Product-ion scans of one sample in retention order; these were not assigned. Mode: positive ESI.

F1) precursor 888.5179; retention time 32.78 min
184.0733 / 999,
425.3272 / 255,
341.3054 / 215,
705.5060 / 88,
266.0052 / 77,
463.3286 / 72,
233.2602 / 56,
547.0853 / 55,
176.8028 / 50,
159.9434 / 45,
95.8652 / 45,
503.3887 / 44,
154.9788 / 42,
519.6015 / 41

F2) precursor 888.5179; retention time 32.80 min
870.6536 / 999,
425.4132 / 532,
545.6223 / 466,
747.6172 / 340,
341.3691 / 329,
604.6185 / 292,
668.7606 / 211,
650.5872 / 194,
852.6872 / 188,
703.7465 / 164,
603.5491 / 164,
722.5496 / 158,
828.7331 / 145,
628.7484 / 145

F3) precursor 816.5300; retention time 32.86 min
798.7134 / 999,
675.6216 / 413,
184.0243 / 179,
780.7012 / 169,
676.6323 / 150,
716.7233 / 143,
657.6608 / 138,
757.7623 / 59,
782.7975 / 58,
773.6537 / 50,
755.5859 / 43,
639.6703 / 42

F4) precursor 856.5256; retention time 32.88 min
838.6203 / 999,
715.5991 / 370,
820.7230 / 339,
697.6904 / 276,
341.3211 / 263,
822.6253 / 249,
813.6647 / 213,
804.6804 / 160,
184.0200 / 153,
797.6636 / 133,
679.7075 / 117,
681.6415 / 89,
795.5308 / 86,
671.7377 / 83

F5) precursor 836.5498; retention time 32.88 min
653.4742 / 999,
184.0732 / 767,
695.4852 / 659,
419.2307 / 352,
777.4671 / 247,
793.4609 / 149,
565.3851 / 133,
778.5001 / 86,
677.4714 / 79,
689.3778 / 78,
146.9817 / 76,
713.4994 / 58,
136.0520 / 56,
635.4617 / 56

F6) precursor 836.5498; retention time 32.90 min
777.6356 / 999,
651.6837 / 709,
818.6432 / 472,
793.6415 / 413,
800.6630 / 289,
695.6424 / 264,
778.6734 / 224,
748.6571 / 166,
419.3522 / 121,
653.6815 / 74,
759.6163 / 69,
713.6755 / 64,
775.6418 / 63,
819.6903 / 61

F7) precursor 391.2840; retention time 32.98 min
148.9340 / 999,
279.1240 / 930,
113.0435 / 239,
166.9604 / 208,
261.0364 / 129,
71.0338 / 99

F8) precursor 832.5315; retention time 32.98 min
184.0732 / 999,
341.3047 / 478,
657.5080 / 147,
310.3102 / 115,
299.2001 / 94,
639.4987 / 94,
395.3145 / 83

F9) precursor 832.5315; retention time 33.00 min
798.5740 / 999,
814.6407 / 916,
341.3591 / 743,
691.6019 / 603,
780.5917 / 589,
673.6140 / 436,
657.5970 / 393,
573.4547 / 385,
796.5990 / 353,
762.6215 / 316,
310.2838 / 243,
639.5892 / 230,
439.4771 / 215,
800.6107 / 198

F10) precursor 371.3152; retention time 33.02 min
259.2002 / 999,
128.9789 / 346,
146.9865 / 339,
241.0901 / 331,
110.9790 / 66

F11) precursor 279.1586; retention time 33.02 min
149.0231 / 999,
261.0903 / 547,
276.0494 / 273,
194.9338 / 267,
264.1324 / 258,
266.0509 / 252,
157.9527 / 247,
270.6969 / 240,
152.0620 / 239

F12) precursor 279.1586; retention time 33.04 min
205.1101 / 999,
167.0396 / 738,
149.1208 / 444,
261.2547 / 278,
262.2637 / 55,
163.1755 / 55,
220.0833 / 51,
205.9781 / 41

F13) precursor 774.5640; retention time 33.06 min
756.6881 / 999,
674.6871 / 170,
184.0952 / 158,
534.3900 / 151,
634.5934 / 74,
633.6261 / 67

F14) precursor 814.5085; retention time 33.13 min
673.5844 / 999,
796.6305 / 754,
655.5905 / 271,
183.9783 / 174,
778.6190 / 156,
629.6848 / 95,
780.5740 / 93,
341.3214 / 87,
771.5834 / 84,
714.5480 / 79,
795.8694 / 56,
390.3335 / 56,
637.6265 / 45,
753.4944 / 42

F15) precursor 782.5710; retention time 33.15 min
183.9790 / 999,
723.6483 / 718,
641.7035 / 400,
764.6298 / 215,
544.4767 / 125,
599.6534 / 123,
722.8188 / 57,
724.7045 / 45

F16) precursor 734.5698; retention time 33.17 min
183.9690 / 999,
716.5466 / 544,
494.2697 / 353,
634.4918 / 153,
476.2679 / 129,
706.7093 / 100,
717.6768 / 91,
636.5011 / 70,
470.1741 / 63,
690.6007 / 52,
580.5499 / 44

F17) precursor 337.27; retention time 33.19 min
319.3479 / 999,
149.1357 / 916,
95.1199 / 423,
123.0879 / 387,
161.0819 / 327,
121.1489 / 290,
93.0928 / 285,
135.0695 / 284,
163.1597 / 275,
277.2346 / 262,
151.1358 / 256,
111.1145 / 245,
133.0493 / 231,
81.0594 / 205

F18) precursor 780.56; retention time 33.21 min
639.5825 / 999,
184.0022 / 757,
721.6044 / 717,
762.6529 / 632,
597.5948 / 188,
682.6791 / 90,
514.3983 / 63,
512.2831 / 60,
392.4619 / 56,
737.6431 / 50,
763.6253 / 49,
496.3528 / 49,
656.6349 / 48,
389.3115 / 48

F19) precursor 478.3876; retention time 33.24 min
460.5329 / 999,
419.3302 / 974,
341.4189 / 884,
461.5204 / 811,
337.3302 / 643,
456.6745 / 508,
418.3957 / 442,
459.8838 / 385,
139.1237 / 344,
470.3213 / 276,
342.3099 / 258,
381.8263 / 213,
421.3553 / 210,
424.5095 / 181

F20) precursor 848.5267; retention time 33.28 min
392.3330 / 999,
830.6723 / 659,
341.3983 / 332,
707.7068 / 278,
439.4696 / 195,
789.6987 / 122,
630.6042 / 111,
616.5937 / 108,
816.6339 / 104,
457.2764 / 101,
812.6437 / 86,
479.5480 / 81,
364.3651 / 78,
663.6765 / 75

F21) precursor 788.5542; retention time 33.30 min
183.9844 / 999,
603.7455 / 499,
770.6976 / 423,
364.2857 / 263,
647.5982 / 158,
729.6346 / 129,
756.5968 / 95,
754.5788 / 84,
736.5962 / 68,
602.9210 / 49,
752.5834 / 44,
771.6578 / 41,
688.6507 / 40

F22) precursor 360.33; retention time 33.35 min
360.3263 / 999,
122.0964 / 122,
123.0993 / 7,
208.8209 / 6

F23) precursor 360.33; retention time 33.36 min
342.3885 / 999,
304.1935 / 789,
300.1242 / 341,
315.1164 / 325,
241.0427 / 319,
343.2937 / 285,
162.0565 / 280,
269.2833 / 268,
283.3029 / 258,
258.9163 / 225,
109.1141 / 222,
197.0435 / 197,
202.0723 / 192,
325.0096 / 153

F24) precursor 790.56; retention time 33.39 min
605.6322 / 999,
772.6635 / 327,
184.0249 / 314,
649.6589 / 124,
650.6636 / 61,
747.6453 / 51,
690.6848 / 50,
756.7300 / 44,
731.6853 / 42

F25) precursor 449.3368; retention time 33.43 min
431.3698 / 999,
375.3860 / 332,
389.2808 / 253,
391.4353 / 150,
432.4864 / 130,
295.2799 / 101,
390.3619 / 99,
351.3157 / 87,
404.3215 / 73,
372.2106 / 70,
385.3910 / 68,
307.1842 / 60,
407.4605 / 59,
314.3471 / 56

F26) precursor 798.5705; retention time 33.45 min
780.6689 / 999,
407.3167 / 135,
657.6146 / 117,
392.3628 / 97,
558.4609 / 92,
184.0379 / 81,
762.6597 / 58,
739.7635 / 45,
639.6191 / 41

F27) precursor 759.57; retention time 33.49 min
183.9615 / 999,
741.5934 / 189,
184.9700 / 123,
742.6168 / 82,
618.5239 / 57,
750.6680 / 54,
635.5864 / 45,
659.9058 / 42

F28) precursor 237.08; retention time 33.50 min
195.0359 / 999,
116.9679 / 883,
134.9784 / 99,
237.0837 / 43

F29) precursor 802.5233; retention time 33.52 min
184.0732 / 999,
617.5135 / 340,
535.4366 / 111,
341.3045 / 92,
277.2161 / 92,
185.0769 / 85,
179.1429 / 59,
536.2392 / 47,
462.2044 / 44

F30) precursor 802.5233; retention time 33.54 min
617.6206 / 999,
535.5362 / 384,
784.7043 / 381,
702.5964 / 98,
184.0858 / 59,
661.7115 / 55,
704.6526 / 47,
536.3926 / 46,
784.0538 / 42

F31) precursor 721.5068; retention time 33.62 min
597.6287 / 999,
184.0519 / 815,
703.6188 / 521,
623.6628 / 397,
663.4603 / 358,
580.7018 / 296,
671.0026 / 262,
704.7703 / 232,
662.1486 / 223,
661.2995 / 173,
184.9158 / 166,
696.6063 / 160,
365.3187 / 160,
635.0125 / 155

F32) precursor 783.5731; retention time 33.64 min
184.0071 / 999,
766.6828 / 274,
599.6160 / 169,
725.6123 / 120,
643.7272 / 94,
686.6888 / 87,
726.6933 / 58,
184.9485 / 56

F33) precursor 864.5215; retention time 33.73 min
439.4319 / 999,
846.6744 / 929,
723.5573 / 812,
805.7272 / 489,
479.5269 / 365,
580.4130 / 328,
491.5076 / 291,
505.6131 / 280,
632.5845 / 243,
646.6362 / 205,
485.4999 / 204,
821.7390 / 159,
679.7045 / 155,
614.5867 / 148

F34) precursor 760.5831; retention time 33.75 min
184.0071 / 999,
743.6327 / 205,
184.9850 / 153,
637.6588 / 140,
744.7411 / 84,
496.4869 / 55,
494.4132 / 52,
661.7892 / 42

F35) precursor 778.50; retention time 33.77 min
760.5936 / 999,
512.3295 / 264,
637.5846 / 240,
341.3173 / 196,
680.6627 / 180,
494.1919 / 145,
340.2360 / 133,
438.2659 / 132,
420.2494 / 129,
678.5855 / 128,
396.2557 / 124,
761.6259 / 116,
654.5316 / 100,
750.7103 / 83

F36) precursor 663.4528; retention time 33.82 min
495.2656 / 999,
184.0730 / 755,
439.2028 / 666,
551.3281 / 598,
607.3917 / 86,
383.1398 / 74

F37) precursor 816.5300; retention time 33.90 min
798.6777 / 999,
675.6000 / 323,
184.0305 / 196,
780.6909 / 168,
657.6614 / 124,
639.6172 / 112,
782.6890 / 97,
757.6473 / 92,
716.6327 / 88,
407.3092 / 65,
676.5682 / 60,
392.3580 / 49,
631.7171 / 48,
755.7123 / 40

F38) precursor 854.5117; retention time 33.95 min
184.0731 / 999,
625.4071 / 384,
164.0084 / 182,
120.9658 / 152,
443.2528 / 124,
595.3970 / 114,
395.3150 / 104,
723.3808 / 87,
695.4785 / 85,
515.2723 / 84,
513.3564 / 78,
569.3846 / 70,
341.3063 / 63,
527.3655 / 53

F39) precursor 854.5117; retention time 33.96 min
811.5823 / 999,
836.6069 / 979,
710.5853 / 600,
818.6821 / 471,
713.7095 / 379,
736.5402 / 283,
800.7030 / 252,
700.5757 / 250,
718.5027 / 248,
794.8272 / 239,
669.7620 / 234,
731.5976 / 232,
795.6240 / 204,
667.5716 / 186

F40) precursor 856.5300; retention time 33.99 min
838.7021 / 999,
341.2924 / 413,
820.6750 / 388,
715.7745 / 322,
822.6660 / 295,
813.5988 / 274,
697.6913 / 231,
797.6425 / 189,
519.5020 / 140,
425.4810 / 116,
804.7305 / 102,
712.5882 / 101,
824.7386 / 101,
795.6900 / 101

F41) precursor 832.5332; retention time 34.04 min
691.6063 / 999,
814.6641 / 795,
798.6101 / 755,
341.3436 / 698,
780.6486 / 658,
673.6529 / 532,
796.6603 / 529,
573.6116 / 401,
762.6888 / 397,
655.6989 / 364,
657.6648 / 315,
642.5227 / 292,
519.4129 / 234,
726.5421 / 226

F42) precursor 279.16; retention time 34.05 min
149.0231 / 999,
109.1012 / 360,
201.0457 / 327,
155.8229 / 236,
261.2188 / 233,
132.0476 / 195,
105.1108 / 190

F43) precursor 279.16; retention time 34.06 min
205.0705 / 999,
167.0316 / 558,
149.0197 / 394,
261.3105 / 320,
243.2314 / 130,
219.2332 / 72,
120.8489 / 60,
122.9410 / 45,
237.2157 / 44,
195.1783 / 40

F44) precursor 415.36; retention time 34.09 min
397.3721 / 999,
379.3860 / 254,
398.3718 / 141,
205.1534 / 137,
151.0126 / 119,
359.3767 / 97,
163.1660 / 93,
133.0716 / 89,
339.3162 / 84,
271.3141 / 82,
191.2432 / 79,
333.4083 / 71,
319.3724 / 69,
327.2180 / 69

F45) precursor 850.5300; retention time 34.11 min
665.7334 / 999,
832.7102 / 283,
625.6994 / 179,
791.7186 / 104,
709.7111 / 81,
393.4109 / 64,
763.7095 / 52,
678.6495 / 49,
800.8527 / 47,
814.6505 / 43,
392.4195 / 43

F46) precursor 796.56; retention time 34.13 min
778.6802 / 999,
655.6479 / 731,
183.9969 / 696,
737.6475 / 554,
762.7349 / 107,
760.6537 / 104,
637.5809 / 90,
698.7250 / 89,
696.4175 / 56,
779.6901 / 55,
753.7155 / 54,
764.7924 / 54,
656.7081 / 53,
736.7085 / 53

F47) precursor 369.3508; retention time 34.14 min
369.3517 / 999,
147.1169 / 144,
161.1325 / 134,
135.1168 / 93,
175.1481 / 63,
109.1010 / 61,
149.1325 / 57,
259.2420 / 55,
215.1793 / 53,
243.2108 / 51,
189.1640 / 48,
233.2264 / 45,
95.0852 / 44,
257.2263 / 42

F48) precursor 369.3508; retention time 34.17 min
243.2327 / 999,
233.2696 / 676,
161.1462 / 635,
287.3497 / 568,
259.3210 / 506,
203.2089 / 503,
135.1326 / 475,
189.1851 / 459,
147.1021 / 407,
229.2153 / 348,
149.1509 / 268,
247.2937 / 268,
215.2006 / 251,
219.2075 / 241

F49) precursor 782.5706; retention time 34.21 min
183.9887 / 999,
723.6163 / 599,
764.7155 / 398,
641.6172 / 250,
544.4352 / 139,
599.7033 / 138

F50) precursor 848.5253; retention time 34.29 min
184.0733 / 999,
173.0808 / 267,
392.2937 / 130,
665.5076 / 115,
201.0755 / 91,
294.3160 / 77,
129.0549 / 73,
341.3049 / 70,
225.1131 / 47,
439.3432 / 45,
219.0875 / 45,
761.4730 / 42

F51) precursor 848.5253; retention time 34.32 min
830.6232 / 999,
392.3413 / 960,
707.5630 / 249,
789.6953 / 185,
663.7531 / 172,
812.6224 / 132,
341.4198 / 128,
636.6304 / 127,
688.6551 / 124,
610.5073 / 109,
294.3244 / 103,
682.5852 / 93,
580.4351 / 89,
439.4561 / 78

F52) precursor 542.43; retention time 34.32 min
341.3245 / 999,
342.3274 / 940,
340.3214 / 528,
542.4322 / 450,
123.1168 / 361,
124.1201 / 163,
284.2667 / 137,
283.2634 / 79,
285.2691 / 73,
368.3432 / 52,
301.2927 / 47,
367.3401 / 46,
102.0912 / 41

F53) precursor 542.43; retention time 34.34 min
341.3424 / 999,
342.3574 / 952,
340.3672 / 474,
525.4672 / 91,
301.3055 / 71,
284.2876 / 47,
495.5251 / 42,
507.3713 / 40

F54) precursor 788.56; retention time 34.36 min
603.6963 / 999,
184.0474 / 822,
770.6230 / 371,
364.3096 / 231,
729.6044 / 196,
647.6359 / 168,
756.5807 / 70,
185.0186 / 57,
771.7737 / 51,
602.9301 / 49

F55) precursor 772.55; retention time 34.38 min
754.6469 / 999,
184.0334 / 860,
631.6525 / 434,
532.4749 / 119,
364.3581 / 82,
672.4856 / 74,
587.5854 / 73,
736.7035 / 70,
755.7853 / 63,
409.3483 / 59,
713.7355 / 46

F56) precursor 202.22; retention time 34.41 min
142.0172 / 999,
142.9330 / 160,
160.1695 / 130,
172.1464 / 46

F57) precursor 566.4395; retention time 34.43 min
548.5654 / 999,
425.5167 / 478,
549.5670 / 434,
522.9187 / 230,
429.5155 / 222,
530.4190 / 159,
491.2049 / 150,
436.2739 / 127,
506.9743 / 112,
492.7900 / 110,
284.9907 / 108,
514.3042 / 103,
503.5035 / 78,
453.4405 / 76

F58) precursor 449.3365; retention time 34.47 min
431.4483 / 999,
307.8435 / 430,
391.3870 / 234,
389.3641 / 215,
382.8552 / 178,
432.3267 / 171,
408.4381 / 168,
419.3620 / 161,
441.2392 / 144,
184.1400 / 132,
357.1575 / 130,
359.2944 / 126,
430.5121 / 115,
373.3370 / 101

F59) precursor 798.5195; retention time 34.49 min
184.0731 / 999,
407.2424 / 138,
294.3153 / 107,
185.0767 / 60,
392.2923 / 51,
315.1956 / 46

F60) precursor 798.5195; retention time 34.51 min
780.6260 / 999,
407.2817 / 410,
392.3315 / 266,
657.6105 / 179,
762.6072 / 157,
184.0159 / 107,
389.2648 / 85,
558.4189 / 59,
613.7213 / 47,
639.7329 / 42

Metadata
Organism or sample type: Papio anubis
Acquired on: LTQ Orbitrap Velos (Thermo Scientific)
Study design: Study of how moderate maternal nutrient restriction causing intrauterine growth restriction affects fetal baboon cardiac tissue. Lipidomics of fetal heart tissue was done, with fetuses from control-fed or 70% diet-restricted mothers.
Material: fetal cardiac tissue
Dataset: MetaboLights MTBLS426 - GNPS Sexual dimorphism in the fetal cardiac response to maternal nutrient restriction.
